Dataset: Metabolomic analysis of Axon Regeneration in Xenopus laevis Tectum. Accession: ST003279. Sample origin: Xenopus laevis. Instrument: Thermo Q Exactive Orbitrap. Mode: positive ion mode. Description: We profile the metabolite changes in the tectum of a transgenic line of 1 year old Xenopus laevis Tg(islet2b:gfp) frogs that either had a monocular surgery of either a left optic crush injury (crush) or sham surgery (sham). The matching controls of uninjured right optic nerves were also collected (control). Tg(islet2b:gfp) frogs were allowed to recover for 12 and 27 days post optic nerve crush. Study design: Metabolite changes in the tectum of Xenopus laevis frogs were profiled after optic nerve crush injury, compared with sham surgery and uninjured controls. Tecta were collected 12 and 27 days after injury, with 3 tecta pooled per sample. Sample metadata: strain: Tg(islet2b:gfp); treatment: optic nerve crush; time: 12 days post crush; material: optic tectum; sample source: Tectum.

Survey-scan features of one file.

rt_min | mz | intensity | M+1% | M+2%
1.23 | 102.128 | 7.2e5 | - | -
1.23 | 144.982 | 6.7e5 | - | -
1.23 | 326.378 | 6.7e5 | 27 | -
1.23 | 318.279 | 6.6e5 | - | -
1.23 | 482.404 | 6.5e5 | - | -
1.23 | 453.209 | 6.3e5 | - | -
1.23 | 493.313 | 6.3e5 | - | -
1.23 | 393.209 | 6.2e5 | - | -
1.23 | 179.064 | 6.0e5 | - | -
1.23 | 139.123 | 6.0e5 | - | -
1.23 | 675.326 | 5.8e5 | 31 | -
1.23 | 398.241 | 5.7e5 | - | -
1.23 | 685.392 | 5.6e5 | - | -
1.23 | 312.289 | 5.6e5 | - | -
1.23 | 101.108 | 5.6e5 | - | -
1.23 | 296.294 | 5.4e5 | - | -
1.23 | 111.092 | 5.3e5 | - | -
1.23 | 468.389 | 5.2e5 | 21 | -
1.23 | 123.055 | 5.1e5 | - | -
1.23 | 314.305 | 5.1e5 | - | -
1.23 | 141.139 | 5.0e5 | - | -
1.23 | 195.122 | 4.9e5 | - | -
1.23 | 537.339 | 4.9e5 | 26 | -
1.23 | 242.284 | 4.8e5 | - | -
1.23 | 527.274 | 4.6e5 | 21 | 27
1.23 | 509.287 | 4.5e5 | - | -
1.23 | 155.144 | 4.4e5 | - | -
1.23 | 543.248 | 4.4e5 | - | -
1.23 | 273.167 | 4.4e5 | - | -
1.23 | 497.235 | 4.3e5 | - | -
1.23 | 443.334 | 4.2e5 | - | -
1.23 | 487.360 | 4.1e5 | - | -
1.23 | 719.352 | 4.0e5 | - | -
1.23 | 219.095 | 3.9e5 | - | -
1.23 | 348.325 | 3.9e5 | - | -
1.23 | 233.078 | 3.9e5 | - | -
1.23 | 449.287 | 3.9e5 | - | -
1.23 | 581.365 | 3.8e5 | 29 | -
1.23 | 473.344 | 3.8e5 | - | -
1.23 | 437.235 | 3.7e5 | - | -
1.23 | 366.292 | 3.7e5 | - | -
1.23 | 270.279 | 3.6e5 | - | -
1.23 | 547.360 | 3.6e5 | - | -
1.23 | 69.045 | 3.6e5 | - | -
1.23 | 483.248 | 3.5e5 | - | -
1.23 | 477.343 | 3.4e5 | - | -
1.23 | 153.139 | 3.4e5 | - | -
1.23 | 459.328 | 3.4e5 | - | -
1.23 | 313.321 | 3.3e5 | - | -
1.23 | 729.418 | 3.2e5 | - | -
1.23 | 415.302 | 3.2e5 | - | -
1.23 | 533.345 | 3.2e5 | - | -
1.23 | 541.261 | 3.1e5 | - | -
1.23 | 429.318 | 3.1e5 | - | -
1.23 | 571.300 | 3.1e5 | - | -
1.23 | 503.334 | 2.9e5 | - | -
1.23 | 519.329 | 2.9e5 | - | -
1.23 | 625.391 | 2.8e5 | - | -
1.23 | 270.315 | 2.8e5 | - | -
1.23 | 589.271 | 2.8e5 | - | -
1.23 | 453.166 | 2.7e5 | - | -
1.23 | 752.514 | 2.7e5 | - | -
1.23 | 615.326 | 2.7e5 | - | -
1.23 | 97.076 | 2.7e5 | - | -
1.23 | 414.214 | 2.7e5 | - | -
1.23 | 338.260 | 2.6e5 | - | -
1.23 | 577.370 | 2.6e5 | - | -
1.23 | 81.988 | 2.5e5 | - | -
1.23 | 591.386 | 2.5e5 | - | -
1.23 | 91.055 | 2.4e5 | - | -
1.23 | 173.107 | 2.3e5 | - | -
1.23 | 396.331 | 2.3e5 | - | -
1.23 | 114.128 | 2.3e5 | - | -
1.23 | 158.154 | 2.3e5 | - | -
1.23 | 368.424 | 2.3e5 | - | -
1.23 | 481.261 | 2.3e5 | - | -
1.23 | 333.188 | 2.2e5 | - | -
1.23 | 401.287 | 2.2e5 | - | -
1.23 | 299.306 | 2.2e5 | - | -
1.23 | 479.358 | 2.2e5 | - | -
1.23 | 531.386 | 2.2e5 | - | -
1.23 | 127.123 | 2.2e5 | - | -
1.23 | 621.397 | 2.1e5 | - | -
1.23 | 517.370 | 2.0e5 | - | -
1.23 | 659.352 | 2.0e5 | - | -
1.23 | 669.417 | 2.0e5 | - | -
1.23 | 445.313 | 1.9e5 | - | -
1.23 | 374.341 | 1.9e5 | - | -
1.23 | 699.426 | 1.9e5 | - | -
1.23 | 319.172 | 1.8e5 | - | -
1.23 | 399.308 | 1.8e5 | - | -
1.23 | 196.206 | 1.8e5 | - | -
1.23 | 366.321 | 1.8e5 | - | -
1.23 | 405.260 | 1.7e5 | - | -
1.23 | 121.975 | 1.7e5 | - | -
1.23 | 130.159 | 1.7e5 | - | -
1.23 | 523.322 | 1.6e5 | - | -
1.23 | 312.362 | 1.6e5 | - | -
1.23 | 228.232 | 1.6e5 | - | -
1.23 | 352.305 | 1.6e5 | - | -
1.23 | 540.446 | 1.5e5 | - | -
1.23 | 489.339 | 1.5e5 | - | -
1.23 | 503.354 | 1.5e5 | - | -
1.23 | 525.287 | 1.4e5 | - | -
1.23 | 575.412 | 1.4e5 | - | -
1.23 | 106.087 | 1.4e5 | - | -
1.23 | 703.379 | 1.4e5 | - | -
1.23 | 434.312 | 1.3e5 | - | -
1.23 | 376.258 | 1.3e5 | - | -
1.23 | 830.501 | 1.3e5 | - | -
1.23 | 327.073 | 1.3e5 | - | -
1.23 | 496.420 | 1.2e5 | - | -
1.23 | 405.052 | 1.1e5 | - | -
1.23 | 652.410 | 1.1e5 | - | -
1.23 | 368.289 | 1.1e5 | - | -
1.23 | 678.477 | 1.0e5 | - | -
1.23 | 114.066 | 1.0e5 | - | -
1.23 | 472.362 | 9.8e4 | - | -
1.23 | 388.393 | 9.8e4 | - | -
1.23 | 245.110 | 9.7e4 | - | -
1.23 | 391.193 | 9.6e4 | - | -
1.32 | 179.063 | 1.3e6 | - | -
1.32 | 482.404 | 1.3e6 | 27 | -
1.32 | 141.138 | 1.1e6 | - | -
1.32 | 498.399 | 9.2e5 | 28 | -
1.32 | 337.146 | 9.0e5 | - | -
1.32 | 313.320 | 9.0e5 | - | -
1.32 | 219.095 | 8.0e5 | - | -
1.32 | 299.121 | 7.6e5 | 18 | -
1.32 | 285.289 | 7.6e5 | - | -
1.32 | 424.362 | 7.5e5 | 36 | -
1.32 | 208.118 | 7.4e5 | - | -
1.32 | 440.409 | 7.3e5 | 25 | -
1.32 | 484.383 | 7.3e5 | 31 | -
1.32 | 440.357 | 7.3e5 | - | -
1.32 | 542.425 | 7.2e5 | 33 | -
1.32 | 399.250 | 7.0e5 | 30 | -
1.32 | 268.211 | 6.9e5 | - | -
1.32 | 314.216 | 6.7e5 | - | -
1.32 | 372.258 | 6.3e5 | - | -
1.32 | 182.190 | 6.2e5 | - | -
1.32 | 380.336 | 6.1e5 | - | -
1.32 | 396.331 | 6.1e5 | - | -
1.32 | 352.181 | 5.6e5 | - | -
1.32 | 271.274 | 5.6e5 | - | -
1.32 | 283.174 | 5.4e5 | - | -
1.32 | 299.305 | 5.0e5 | - | -
1.32 | 429.372 | 4.9e5 | - | -
1.32 | 251.185 | 4.8e5 | - | -
1.32 | 468.440 | 4.3e5 | - | -
1.32 | 196.206 | 4.2e5 | - | -
1.32 | 231.127 | 4.0e5 | - | -
1.32 | 708.510 | 4.0e5 | - | -
1.32 | 572.435 | 4.0e5 | 42 | -
1.32 | 444.308 | 4.0e5 | - | -
1.32 | 473.264 | 4.0e5 | 35 | -
1.32 | 352.305 | 3.8e5 | - | -
1.32 | 796.539 | 3.7e5 | 49 | -
1.32 | 411.161 | 3.7e5 | - | -
1.32 | 472.362 | 3.6e5 | - | -
1.32 | 786.475 | 3.5e5 | - | -
1.32 | 630.477 | 3.5e5 | - | -
1.32 | 270.190 | 3.4e5 | - | -
1.32 | 458.144 | 3.3e5 | - | -
1.32 | 680.479 | 3.2e5 | - | -
1.32 | 252.144 | 3.1e5 | - | -
1.32 | 358.243 | 2.9e5 | - | -
1.32 | 280.190 | 2.8e5 | - | -
1.32 | 231.112 | 2.7e5 | - | -
1.32 | 195.149 | 2.6e5 | - | -
1.32 | 376.258 | 2.6e5 | - | -
1.32 | 408.367 | 2.6e5 | - | -
1.32 | 867.523 | 2.5e5 | - | -
1.32 | 702.534 | 2.4e5 | - | -
1.32 | 296.242 | 2.4e5 | - | -
1.32 | 434.311 | 2.3e5 | - | -
1.32 | 221.074 | 2.2e5 | - | -
1.32 | 698.533 | 2.2e5 | 23 | -
1.32 | 368.288 | 2.2e5 | - | -
1.32 | 590.424 | 2.2e5 | - | -
1.32 | 384.258 | 2.0e5 | - | -
1.32 | 506.323 | 2.0e5 | - | -
1.32 | 547.279 | 1.8e5 | - | -
1.32 | 250.201 | 1.8e5 | - | -
1.32 | 428.284 | 1.8e5 | - | -
1.32 | 536.364 | 1.7e5 | - | -
1.32 | 527.310 | 1.7e5 | - | -
1.32 | 674.503 | 1.6e5 | - | -
1.32 | 746.560 | 1.6e5 | - | -
1.32 | 628.498 | 1.6e5 | - | -
1.32 | 510.435 | 1.6e5 | - | -
1.32 | 276.268 | 1.6e5 | - | -
1.32 | 495.089 | 1.5e5 | - | -
1.32 | 402.169 | 1.5e5 | - | -
1.32 | 603.321 | 1.5e5 | - | -
1.32 | 722.503 | 1.5e5 | - | -
1.32 | 173.078 | 1.5e5 | - | -
1.32 | 557.178 | 1.5e5 | - | -
1.32 | 652.409 | 1.4e5 | - | -
1.32 | 732.544 | 1.4e5 | - | -
1.32 | 286.310 | 1.3e5 | - | -
1.32 | 472.310 | 1.3e5 | - | -
1.34 | 444.331 | 1.5e6 | 18 | -
1.34 | 675.326 | 1.5e6 | - | -
1.34 | 116.107 | 1.4e6 | - | -
1.34 | 449.286 | 1.4e6 | 19 | -
1.34 | 81.045 | 1.4e6 | - | -
1.34 | 296.294 | 1.3e6 | - | -
1.34 | 543.247 | 1.3e6 | - | -
1.34 | 698.423 | 1.3e6 | 45 | 40
1.34 | 526.430 | 1.3e6 | 36 | -
1.34 | 139.123 | 1.3e6 | - | -
1.34 | 121.016 | 1.3e6 | - | -
1.34 | 509.286 | 1.3e6 | - | -
1.34 | 312.289 | 1.3e6 | - | -
1.34 | 438.378 | 1.2e6 | 32 | -
1.34 | 144.982 | 1.2e6 | - | -
1.34 | 468.388 | 1.2e6 | 20 | -
1.34 | 348.325 | 1.2e6 | - | -
1.34 | 512.415 | 1.2e6 | 22 | -
1.34 | 398.240 | 1.2e6 | - | -
1.34 | 437.235 | 1.1e6 | - | -
1.34 | 520.332 | 1.1e6 | 21 | -
1.34 | 478.292 | 1.1e6 | 24 | 23
1.34 | 719.352 | 1.1e6 | - | -
1.34 | 270.279 | 1.1e6 | - | -
1.34 | 527.273 | 1.1e6 | - | -
1.34 | 708.487 | 1.1e6 | 50 | -
1.34 | 123.079 | 1.1e6 | - | -
1.34 | 119.118 | 1.0e6 | - | -
1.34 | 443.333 | 1.0e6 | - | -
1.34 | 155.144 | 1.0e6 | - | -
1.34 | 581.365 | 1.0e6 | 32 | -
1.34 | 570.456 | 1.0e6 | 32 | -
1.34 | 242.284 | 1.0e6 | - | -
1.34 | 487.359 | 1.0e6 | - | -
1.34 | 497.235 | 1.0e6 | - | -
1.34 | 233.078 | 9.8e5 | - | -
1.34 | 394.352 | 9.7e5 | - | -
1.34 | 153.138 | 9.6e5 | - | -
1.34 | 454.373 | 9.4e5 | 22 | -
1.34 | 541.261 | 9.4e5 | - | -
1.34 | 556.441 | 9.3e5 | 37 | -
1.34 | 410.347 | 9.3e5 | 24 | -
1.34 | 473.344 | 9.2e5 | - | -
1.34 | 483.247 | 9.0e5 | - | -
1.34 | 366.291 | 9.0e5 | - | -
1.34 | 160.133 | 8.6e5 | - | -
1.34 | 100.112 | 8.5e5 | - | -
1.34 | 479.358 | 8.5e5 | - | -
1.34 | 729.417 | 8.4e5 | - | -
1.34 | 459.328 | 8.2e5 | - | -
1.34 | 625.391 | 8.1e5 | - | -
1.34 | 615.326 | 8.0e5 | - | -
1.34 | 340.320 | 7.9e5 | - | -
1.34 | 415.302 | 7.9e5 | - | -
1.34 | 371.091 | 7.9e5 | - | -
1.34 | 528.409 | 7.7e5 | 20 | -
1.34 | 338.260 | 7.6e5 | - | -
1.34 | 614.482 | 7.6e5 | 29 | -
1.34 | 742.449 | 7.5e5 | 33 | 19
1.34 | 465.260 | 7.5e5 | - | -
1.34 | 258.278 | 7.5e5 | - | -
1.34 | 173.107 | 7.5e5 | - | -
1.34 | 564.358 | 7.4e5 | - | -
1.34 | 132.003 | 7.3e5 | - | -
1.34 | 571.299 | 7.3e5 | - | -
1.34 | 453.166 | 7.3e5 | - | -
1.34 | 111.092 | 7.2e5 | - | -
1.34 | 429.318 | 6.9e5 | - | -
1.34 | 405.260 | 6.9e5 | - | -
1.34 | 477.342 | 6.9e5 | - | -
1.34 | 533.344 | 6.8e5 | - | -
1.34 | 193.181 | 6.7e5 | - | -
1.34 | 270.315 | 6.7e5 | - | -
1.34 | 81.988 | 6.7e5 | - | -
1.34 | 285.327 | 6.6e5 | - | -
1.34 | 302.284 | 6.6e5 | - | -
1.34 | 763.378 | 6.6e5 | - | -
1.34 | 462.349 | 6.6e5 | - | -
1.34 | 342.101 | 6.5e5 | - | -
1.34 | 368.351 | 6.5e5 | - | -
1.34 | 517.370 | 6.4e5 | - | -
1.34 | 414.214 | 6.4e5 | - | -
1.34 | 374.341 | 6.4e5 | - | -
1.34 | 577.370 | 6.4e5 | - | -
1.34 | 368.424 | 6.3e5 | - | -
1.34 | 531.386 | 6.3e5 | - | -
1.34 | 600.466 | 6.3e5 | 35 | -
1.34 | 752.514 | 6.3e5 | 42 | -
1.34 | 356.315 | 6.1e5 | - | -
1.34 | 69.045 | 6.0e5 | - | -
1.34 | 481.261 | 5.9e5 | - | -
1.34 | 331.208 | 5.9e5 | - | -
1.34 | 545.244 | 5.9e5 | - | -
1.34 | 505.312 | 5.8e5 | - | -
1.34 | 519.328 | 5.7e5 | - | -
1.34 | 330.315 | 5.7e5 | - | -
1.34 | 121.974 | 5.6e5 | - | -
1.34 | 445.312 | 5.5e5 | - | -
1.34 | 669.417 | 5.4e5 | - | -
1.34 | 591.386 | 5.2e5 | - | -
1.34 | 202.180 | 5.2e5 | - | -
1.34 | 401.287 | 5.2e5 | - | -
1.34 | 434.266 | 5.1e5 | - | -
1.34 | 499.221 | 5.1e5 | - | -
1.34 | 400.305 | 5.1e5 | - | -
1.34 | 130.159 | 5.1e5 | - | -
1.34 | 658.509 | 4.9e5 | - | -
1.34 | 644.493 | 4.9e5 | 39 | -
1.34 | 129.139 | 4.8e5 | - | -
1.34 | 586.451 | 4.7e5 | - | -
1.34 | 452.321 | 4.7e5 | - | -
1.34 | 366.320 | 4.6e5 | - | -
1.34 | 475.302 | 4.6e5 | - | -
1.34 | 659.352 | 4.6e5 | - | -
1.34 | 101.108 | 4.6e5 | - | -
1.34 | 608.384 | 4.5e5 | - | -
1.34 | 91.054 | 4.5e5 | - | -
1.34 | 659.582 | 4.4e5 | - | -
1.34 | 585.287 | 4.4e5 | - | -
1.34 | 399.307 | 4.3e5 | - | -
1.34 | 333.188 | 4.3e5 | - | -
1.34 | 319.172 | 4.2e5 | - | -
1.34 | 150.127 | 4.2e5 | - | -
1.34 | 312.362 | 4.2e5 | - | -
1.34 | 485.244 | 4.1e5 | - | -
1.34 | 503.354 | 4.1e5 | - | -
1.34 | 228.232 | 4.1e5 | - | -
1.34 | 158.154 | 4.1e5 | - | -
1.34 | 516.294 | 4.1e5 | - | -
1.34 | 387.086 | 4.1e5 | - | -
1.34 | 71.082 | 4.0e5 | - | -
1.34 | 677.322 | 4.0e5 | - | -
1.34 | 449.347 | 4.0e5 | - | -
1.34 | 529.270 | 3.9e5 | - | -
1.34 | 525.287 | 3.9e5 | - | -
1.34 | 773.443 | 3.9e5 | - | -
1.34 | 308.243 | 3.9e5 | - | -
1.34 | 621.396 | 3.8e5 | - | -
1.34 | 575.411 | 3.8e5 | - | -
1.34 | 416.284 | 3.8e5 | - | -
1.34 | 272.294 | 3.8e5 | - | -
1.34 | 489.339 | 3.8e5 | - | -
1.34 | 140.068 | 3.7e5 | - | -
1.34 | 461.348 | 3.7e5 | - | -
1.34 | 97.076 | 3.6e5 | - | -
1.34 | 301.074 | 3.6e5 | - | -
1.34 | 240.967 | 3.6e5 | - | -
1.34 | 540.446 | 3.6e5 | - | -
1.34 | 461.286 | 3.6e5 | - | -
1.34 | 275.146 | 3.5e5 | - | -
1.34 | 713.443 | 3.5e5 | - | -
1.34 | 385.292 | 3.5e5 | - | -
1.34 | 148.993 | 3.5e5 | - | -
1.34 | 452.394 | 3.4e5 | - | -
1.34 | 703.379 | 3.3e5 | - | -
1.34 | 114.128 | 3.2e5 | - | -
1.34 | 533.365 | 3.2e5 | - | -
1.34 | 405.052 | 3.2e5 | - | -
1.34 | 616.461 | 3.2e5 | - | -
1.34 | 422.383 | 3.1e5 | - | -
1.34 | 155.154 | 3.1e5 | - | -
1.34 | 634.451 | 3.0e5 | - | -
1.34 | 122.096 | 3.0e5 | - | -
1.34 | 496.419 | 3.0e5 | - | -
1.34 | 342.211 | 3.0e5 | - | -
1.34 | 230.247 | 2.9e5 | - | -
1.34 | 437.193 | 2.9e5 | - | -
1.34 | 115.123 | 2.9e5 | - | -
1.34 | 127.123 | 2.8e5 | - | -
1.34 | 688.519 | 2.8e5 | - | -
1.34 | 546.399 | 2.8e5 | - | -
1.34 | 334.286 | 2.7e5 | - | -
1.34 | 561.396 | 2.7e5 | - | -
1.34 | 518.310 | 2.6e5 | - | -
1.34 | 790.586 | 2.5e5 | - | -
1.34 | 156.042 | 2.5e5 | - | -
1.34 | 660.487 | 2.4e5 | - | -
1.34 | 466.409 | 2.4e5 | - | -
1.34 | 340.257 | 2.4e5 | - | -
1.34 | 830.500 | 2.4e5 | - | -
1.34 | 391.193 | 2.3e5 | - | -
1.34 | 696.435 | 2.3e5 | - | -
1.34 | 386.238 | 2.3e5 | - | -
1.34 | 584.471 | 2.3e5 | - | -
1.34 | 840.565 | 2.3e5 | - | -
1.34 | 678.477 | 2.3e5 | - | -
1.34 | 90.977 | 2.2e5 | - | -
1.34 | 547.380 | 2.2e5 | - | -
1.34 | 502.373 | 2.1e5 | - | -
1.44 | 105.110 | 8.8e5 | - | -
1.44 | 102.055 | 1.2e5 | - | -
1.49 | 123.055 | 7.6e5 | - | -
1.49 | 155.144 | 1.9e5 | - | -
1.49 | 708.509 | 1.0e5 | - | -
1.51 | 167.154 | 1.4e6 | - | -
1.51 | 282.315 | 1.4e6 | 23 | -
1.51 | 88.112 | 1.4e6 | 12 | -
1.51 | 576.409 | 1.4e6 | 34 | -
